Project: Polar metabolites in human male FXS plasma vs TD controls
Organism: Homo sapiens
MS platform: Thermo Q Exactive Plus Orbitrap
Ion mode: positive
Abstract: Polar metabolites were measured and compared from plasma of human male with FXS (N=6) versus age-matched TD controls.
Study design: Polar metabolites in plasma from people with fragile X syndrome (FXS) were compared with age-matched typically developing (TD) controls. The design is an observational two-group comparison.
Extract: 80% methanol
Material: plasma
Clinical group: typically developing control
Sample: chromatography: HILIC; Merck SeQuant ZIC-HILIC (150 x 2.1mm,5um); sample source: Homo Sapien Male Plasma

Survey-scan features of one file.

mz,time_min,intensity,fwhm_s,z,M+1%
85.029,4.68,2.7e5,19,-,-
159.065,4.68,1.4e5,20,-,-
154.020,4.68,1.2e5,24,-,-
207.017,4.68,1.0e5,29,-,-
175.144,4.70,2.1e5,36,-,-
116.107,4.70,1.8e5,96,-,-
131.162,4.70,1.5e5,44,-,-
208.133,4.70,1.1e5,47,-,-
179.118,4.72,2.0e5,34,-,-
200.184,4.72,1.4e5,129,-,-
103.021,4.72,9.3e4,13,-,-
260.149,4.72,9.1e4,6,-,-
181.053,4.75,4.0e5,14,-,-
189.123,4.75,2.3e5,105,-,-
129.066,4.75,1.9e5,164,-,-
122.096,4.75,1.4e5,9,-,-
168.149,4.75,1.3e5,29,-,-
162.102,4.75,1.3e5,93,-,-
116.082,4.75,1.2e5,36,-,-
227.063,4.75,9.7e4,10,-,-
206.117,4.75,8.3e4,33,-,-
177.113,4.75,7.0e4,44,-,-
215.139,4.77,4.7e5,19,1,19
192.069,4.77,2.5e5,14,-,-
96.045,4.77,1.8e5,184,-,-
163.042,4.77,1.6e5,17,-,-
149.128,4.77,1.4e5,60,-,-
104.058,4.77,1.3e5,14,-,-
227.139,4.77,7.1e4,9,-,-
345.086,4.80,4.1e5,20,1,26
150.077,4.80,3.9e5,174,-,-
114.056,4.80,3.7e5,33,-,-
149.060,4.80,3.7e5,16,-,-
91.055,4.80,3.5e5,10,-,-
139.086,4.80,2.9e5,54,-,-
190.086,4.80,2.6e5,14,-,-
140.082,4.80,2.1e5,187,-,-
107.049,4.80,1.8e5,16,-,-
174.058,4.80,1.5e5,16,-,-
226.082,4.80,1.2e5,10,-,-
185.128,4.80,1.2e5,23,-,-
72.045,4.80,1.1e5,41,-,-
154.086,4.80,1.1e5,39,-,-
213.160,4.80,1.1e5,10,-,-
170.092,4.80,1.0e5,26,-,-
278.247,4.80,1.0e5,20,-,-
213.094,4.80,8.8e4,13,-,-
100.051,4.80,8.7e4,13,-,-
176.118,4.80,8.3e4,53,-,-
169.133,4.80,7.2e4,7,-,-
121.076,4.80,7.0e4,50,-,-
241.154,4.82,5.2e5,24,1,13
144.081,4.82,3.5e5,16,-,-
131.049,4.82,2.3e5,13,-,-
251.113,4.82,1.2e5,7,-,-
191.081,4.82,1.1e5,46,-,-
180.088,4.82,1.1e5,34,-,-
239.149,4.82,1.1e5,36,-,-
150.102,4.82,1.1e5,46,-,-
284.196,4.82,9.9e4,21,-,-
148.087,4.82,9.7e4,51,-,-
236.073,4.82,8.6e4,46,-,-
225.123,4.82,8.2e4,41,-,-
177.138,4.82,7.2e4,26,-,-
152.057,4.82,6.9e4,33,-,-
164.082,4.82,6.9e4,43,-,-
84.056,4.82,5.5e4,23,-,-
100.087,4.82,5.2e4,26,-,-
98.072,4.84,4.5e5,185,-,-
130.123,4.84,3.3e5,177,-,-
144.065,4.84,2.0e5,34,-,-
176.011,4.84,1.6e5,9,-,-
130.050,4.84,1.4e5,24,-,-
244.063,4.84,1.3e5,17,-,-
207.113,4.84,1.3e5,14,-,-
193.097,4.84,1.3e5,46,-,-
520.508,4.84,1.3e5,59,-,-
105.070,4.84,1.1e5,13,-,-
167.101,4.84,1.0e5,26,-,-
220.145,4.84,9.7e4,14,-,-
184.073,4.84,8.7e4,26,-,-
214.051,4.84,8.7e4,9,-,-
196.097,4.84,8.2e4,33,-,-
121.078,4.84,7.8e4,7,-,-
365.207,4.84,7.6e4,26,-,-
203.139,4.84,7.1e4,26,-,-
496.339,4.84,6.6e4,23,-,-
126.074,4.87,1.9e5,138,-,-
120.077,4.87,1.3e5,7,-,-
196.108,4.87,9.9e4,20,-,-
202.108,4.87,9.8e4,27,-,-
134.071,4.87,8.7e4,6,-,-
135.092,4.87,7.8e4,41,-,-
786.599,4.87,7.7e4,36,-,-
383.217,4.87,7.6e4,21,-,-
171.103,4.87,7.2e4,11,-,-
147.055,4.87,7.0e4,36,-,-
150.128,4.87,5.8e4,17,-,-
119.086,4.89,1.2e5,20,-,-
164.074,4.89,1.0e5,11,-,-
195.088,4.92,9.7e4,23,-,-
546.487,4.92,9.0e4,21,-,-
237.123,4.92,6.3e4,27,-,-
185.092,4.94,1.8e5,44,-,-
142.050,4.94,1.0e5,47,-,-
239.248,4.94,9.9e4,36,-,-
148.116,4.94,8.8e4,39,-,-
130.097,4.94,8.0e4,34,-,-
215.103,4.94,7.5e4,13,-,-
156.077,4.96,4.8e5,17,-,-
103.087,4.96,7.7e4,33,-,-
149.082,4.96,7.7e4,47,-,-
257.149,4.96,7.7e4,20,-,-
400.243,4.96,6.2e4,10,-,-
75.056,4.96,5.7e4,17,-,-
205.097,4.96,5.1e4,7,-,-
160.097,4.99,5.2e5,19,-,-
161.128,4.99,4.2e5,17,-,-
170.129,4.99,1.6e5,197,-,-
133.097,4.99,1.6e5,175,-,-
214.099,4.99,1.0e5,129,-,-
316.136,4.99,8.9e4,21,-,-
146.137,4.99,8.3e4,24,-,-
119.049,4.99,7.9e4,33,-,-
178.072,4.99,6.8e4,36,-,-
118.134,4.99,6.0e4,7,-,-
157.061,4.99,5.6e4,11,-,-
125.038,4.99,5.1e4,16,-,-
126.066,5.01,2.5e5,17,-,-
232.040,5.01,1.8e5,24,-,-
180.102,5.01,1.3e5,39,-,-
151.097,5.01,1.2e5,135,-,-
428.275,5.01,1.0e5,16,-,-
170.064,5.01,1.0e5,21,-,-
206.102,5.01,7.4e4,23,-,-
182.084,5.01,7.0e4,24,-,-
313.175,5.01,6.5e4,31,-,-
161.096,5.01,6.3e4,17,-,-
108.045,5.01,6.2e4,31,-,-
227.102,5.03,8.7e4,20,-,-
177.066,5.03,5.7e4,16,-,-
249.144,5.03,5.5e4,9,-,-
257.258,5.03,5.3e4,13,-,-
134.071,5.03,5.1e4,24,-,-
115.123,5.06,4.3e5,54,-,-
143.118,5.06,4.0e5,20,-,-
294.154,5.06,2.2e5,14,-,-
118.090,5.06,1.6e5,20,-,-
180.113,5.06,1.1e5,83,-,-
212.104,5.06,9.3e4,20,-,-
355.368,5.06,8.4e4,49,-,-
252.048,5.06,7.8e4,23,-,-
156.149,5.06,7.2e4,37,-,-
160.901,5.06,6.7e4,20,-,-
236.035,5.06,6.2e4,23,-,-
127.039,5.06,5.8e4,13,-,-
142.086,5.08,1.6e5,49,-,-
118.082,5.08,1.5e5,20,-,-
152.082,5.08,1.1e5,54,-,-
182.104,5.08,8.5e4,10,-,-
207.017,5.08,6.5e4,10,-,-
177.095,5.08,5.8e4,24,-,-
138.043,5.08,5.4e4,9,-,-
157.133,5.11,2.0e5,141,-,-
128.954,5.11,1.5e5,14,-,-
405.199,5.11,8.9e4,40,-,-
179.081,5.11,7.2e4,44,-,-
141.051,5.11,5.9e4,13,-,-
181.108,5.11,5.4e4,13,-,-
215.157,5.11,5.1e4,10,-,-
175.002,5.13,9.4e4,16,-,-
144.138,5.13,7.7e4,47,-,-
202.144,5.13,6.9e4,20,-,-
136.056,5.13,5.6e4,11,-,-
204.138,5.13,5.1e4,14,-,-
85.040,5.13,4.3e4,6,-,-
232.082,5.15,5.2e4,17,-,-
200.176,5.18,2.1e5,11,-,-
244.111,5.18,1.3e5,14,-,-
172.097,5.18,1.1e5,67,-,-
112.040,5.18,9.4e4,43,-,-
220.040,5.18,6.1e4,20,-,-
445.164,5.18,5.7e4,20,-,-
160.062,5.18,4.5e4,13,-,-
248.233,5.18,4.5e4,6,-,-
120.102,5.20,1.6e5,21,-,-
156.113,5.20,1.4e5,54,-,-
142.134,5.20,9.1e4,46,-,-
157.045,5.20,5.7e4,9,-,-
225.144,5.20,4.5e4,7,-,-
181.039,5.23,1.2e5,20,-,-
140.013,5.23,1.2e5,19,-,-
204.179,5.23,4.5e4,16,-,-
132.096,5.25,3.0e5,10,-,-
177.102,5.25,1.4e5,47,-,-
86.093,5.25,1.3e5,13,-,-
333.144,5.25,7.2e4,16,-,-
321.217,5.25,6.8e4,10,-,-
206.154,5.25,5.6e4,10,-,-
174.055,5.25,4.7e4,10,-,-
144.096,5.27,1.9e5,9,-,-
136.076,5.27,1.9e5,20,-,-
165.062,5.27,1.4e5,17,-,-
102.066,5.27,1.0e5,20,-,-
182.165,5.27,9.6e4,44,-,-
222.123,5.27,8.6e4,20,-,-
127.039,5.27,4.9e4,11,-,-
428.275,5.30,1.2e5,23,-,-
365.105,5.30,1.1e5,23,-,-
291.106,5.30,1.1e5,16,-,-
112.112,5.30,5.4e4,13,-,-
129.139,5.32,2.4e5,26,-,-
86.100,5.32,1.8e5,10,-,-
107.967,5.32,1.6e5,11,-,-
342.169,5.32,1.2e5,17,-,-
231.074,5.32,1.1e5,14,-,-
514.312,5.32,1.1e5,11,-,-
184.068,5.32,1.0e5,14,-,-
316.190,5.32,9.5e4,27,-,-
118.092,5.32,9.3e4,27,-,-
200.164,5.32,8.1e4,13,-,-
182.058,5.34,4.0e5,14,-,-
173.128,5.34,3.3e5,36,-,-
133.099,5.34,2.1e5,13,-,-
222.116,5.34,1.5e5,16,-,-
370.233,5.34,1.3e5,10,-,-
261.121,5.34,8.4e4,31,-,-
416.260,5.34,7.9e4,10,-,-
202.155,5.34,6.8e4,27,-,-
247.201,5.34,6.4e4,7,-,-
246.108,5.34,6.2e4,7,-,-
421.173,5.34,5.9e4,14,-,-
175.108,5.37,4.2e5,14,-,-
205.119,5.37,2.8e5,19,-,-
144.096,5.37,1.7e5,13,-,-
221.092,5.37,1.7e5,26,-,-
132.054,5.37,7.2e4,26,-,-
126.077,5.37,7.1e4,11,-,-
132.097,5.39,3.8e5,24,-,-
98.097,5.39,2.2e5,20,-,-
161.092,5.39,2.0e5,19,-,-
132.109,5.39,2.0e5,14,-,-
144.109,5.39,8.7e4,9,-,-
170.058,5.39,8.4e4,13,-,-
206.102,5.39,6.7e4,13,-,-
142.123,5.39,6.0e4,14,-,-
124.090,5.39,5.6e4,13,-,-
205.097,5.39,4.9e4,17,-,-
230.149,5.42,1.3e5,29,-,-
227.100,5.42,1.3e5,16,-,-
132.112,5.42,9.6e4,16,-,-
109.064,5.42,9.3e4,7,-,-
190.097,5.42,8.7e4,46,-,-
200.058,5.42,8.7e4,21,-,-
166.134,5.42,8.0e4,56,-,-
226.118,5.44,9.3e4,37,-,-
125.084,5.44,7.5e4,19,-,-
189.113,5.44,7.2e4,43,-,-
174.097,5.44,7.1e4,11,-,-
188.092,5.44,6.8e4,10,-,-
202.118,5.46,4.6e5,19,-,-
101.071,5.46,2.4e5,9,-,-
155.154,5.46,1.9e5,10,-,-
160.181,5.46,1.8e5,9,-,-
107.061,5.46,1.7e5,20,-,-
152.070,5.46,1.6e5,57,-,-
116.118,5.46,1.2e5,11,-,-
196.133,5.46,1.2e5,27,-,-
167.154,5.46,1.2e5,63,-,-
333.168,5.46,1.2e5,29,-,-
227.139,5.46,9.8e4,36,-,-
103.123,5.46,9.7e4,16,-,-
71.061,5.46,8.7e4,34,-,-
175.086,5.46,6.7e4,23,-,-
203.102,5.46,5.9e4,27,-,-
196.144,5.46,5.6e4,13,-,-
219.170,5.49,4.8e5,11,-,-
207.170,5.49,1.9e5,13,-,-
132.121,5.49,1.4e5,17,-,-
194.129,5.49,1.2e5,56,-,-
134.117,5.49,9.5e4,13,-,-
89.071,5.49,9.4e4,49,-,-
197.092,5.49,8.6e4,47,-,-
174.112,5.49,7.5e4,43,-,-
139.098,5.49,7.4e4,7,-,-
546.487,5.49,7.3e4,14,-,-
169.133,5.49,7.1e4,39,-,-
141.121,5.51,1.4e5,10,-,-
204.102,5.51,1.4e5,11,-,-
162.076,5.51,1.3e5,20,-,-
77.073,5.51,1.1e5,10,-,-
215.102,5.51,7.3e4,19,-,-
138.091,5.51,6.4e4,6,-,-
215.139,5.51,5.6e4,10,-,-
198.087,5.54,2.8e5,16,-,-
416.373,5.54,1.4e5,21,-,-
210.123,5.54,1.4e5,13,-,-
222.112,5.54,1.4e5,11,-,-
132.149,5.54,1.3e5,10,-,-
283.069,5.54,1.0e5,9,-,-
168.138,5.54,7.6e4,17,-,-
112.112,5.54,7.5e4,10,-,-
203.122,5.54,6.3e4,16,-,-
189.160,5.54,5.7e4,26,-,-
145.049,5.56,4.1e5,16,-,-
277.061,5.56,2.3e5,23,-,-
170.096,5.56,1.6e5,13,-,-
360.179,5.56,1.1e5,9,-,-
132.117,5.56,9.7e4,17,-,-
205.120,5.58,3.2e5,11,-,-
176.066,5.58,2.7e5,33,-,-
112.051,5.58,2.0e5,31,-,-
216.084,5.58,1.2e5,26,-,-
179.005,5.61,5.0e5,14,-,-
210.079,5.61,2.8e5,29,-,-
303.191,5.63,2.9e5,16,-,-
82.066,5.63,1.8e5,13,-,-
231.134,5.63,1.6e5,201,-,-
133.108,5.63,1.6e5,27,-,-
155.045,5.63,1.4e5,7,-,-
247.092,5.65,4.4e5,16,-,-
269.100,5.65,1.1e5,10,-,-
102.055,5.68,3.1e5,23,-,-
223.165,5.68,2.6e5,20,-,-
183.079,5.68,1.1e5,106,-,-
295.201,5.70,4.3e5,10,-,-
190.107,5.70,4.2e5,26,-,-
176.139,5.72,2.7e5,20,-,-
288.191,5.72,2.5e5,17,-,-
117.465,5.72,1.7e5,16,-,-
169.072,5.75,1.1e5,24,-,-
221.186,5.77,1.8e5,13,-,-
416.373,5.77,1.6e5,9,-,-
189.067,5.77,1.2e5,13,-,-
138.048,5.80,4.3e5,16,-,-
109.063,5.80,1.7e5,10,-,-
160.076,5.80,1.6e5,17,-,-
243.053,5.80,1.5e5,10,-,-
118.059,5.80,1.3e5,13,-,-
120.087,5.80,1.1e5,7,-,-
460.148,5.82,1.4e5,13,-,-
249.102,5.87,1.6e5,13,-,-
174.124,5.87,1.1e5,11,-,-
280.186,5.87,9.3e4,23,-,-
186.149,5.89,1.8e5,9,-,-
269.128,5.89,1.5e5,14,-,-
89.072,5.89,9.3e4,69,-,-
72.045,5.89,6.1e4,39,-,-
184.144,5.91,1.1e5,16,-,-
221.092,5.91,9.7e4,14,-,-
170.096,5.91,7.4e4,21,-,-
251.117,5.94,1.8e5,30,-,-
279.093,5.94,1.5e5,69,-,-
191.081,5.94,1.3e5,71,-,-
90.055,5.94,1.0e5,66,-,-
248.169,5.94,9.9e4,31,-,-
190.050,5.94,9.8e4,13,-,-
172.097,5.94,8.8e4,10,-,-
202.155,5.94,7.1e4,27,-,-
133.079,5.94,6.6e4,10,-,-
136.043,5.96,9.6e4,13,-,-
208.108,5.96,9.4e4,66,-,-
87.056,5.96,8.7e4,39,-,-
365.206,5.96,7.4e4,10,-,-
405.199,5.96,7.2e4,30,-,-
183.092,5.99,2.6e5,20,-,-
114.055,5.99,2.2e5,30,-,-
246.108,5.99,2.1e5,14,-,-
280.139,5.99,2.0e5,17,-,-
100.051,5.99,2.0e5,16,-,-
179.154,5.99,1.6e5,26,-,-
215.081,5.99,1.4e5,21,-,-
200.128,5.99,1.1e5,14,-,-
199.086,5.99,9.3e4,29,-,-
121.040,5.99,8.7e4,17,-,-
124.040,5.99,8.3e4,13,-,-
265.097,5.99,8.3e4,30,-,-
137.071,6.01,2.3e5,333,-,-
279.084,6.01,1.9e5,20,-,-
175.108,6.01,9.9e4,36,-,-
201.087,6.01,9.8e4,19,-,-
119.092,6.01,9.7e4,9,-,-
175.086,6.01,9.6e4,37,-,-
151.097,6.01,8.9e4,27,-,-
270.217,6.01,7.9e4,36,-,-
147.149,6.01,7.7e4,21,-,-
199.063,6.01,7.4e4,7,-,-
128.126,6.01,6.2e4,34,-,-
142.122,6.01,5.6e4,10,-,-
302.121,6.03,1.1e5,16,-,-
301.065,6.03,1.0e5,14,-,-
186.076,6.03,8.0e4,24,-,-
172.144,6.03,8.0e4,9,-,-
202.108,6.03,7.2e4,29,-,-
130.061,6.06,2.4e5,14,-,-
232.040,6.06,2.1e5,27,-,-
244.079,6.06,1.3e5,37,-,-
204.087,6.06,1.1e5,49,-,-
187.116,6.06,8.0e4,10,-,-
207.017,6.06,7.2e4,16,-,-
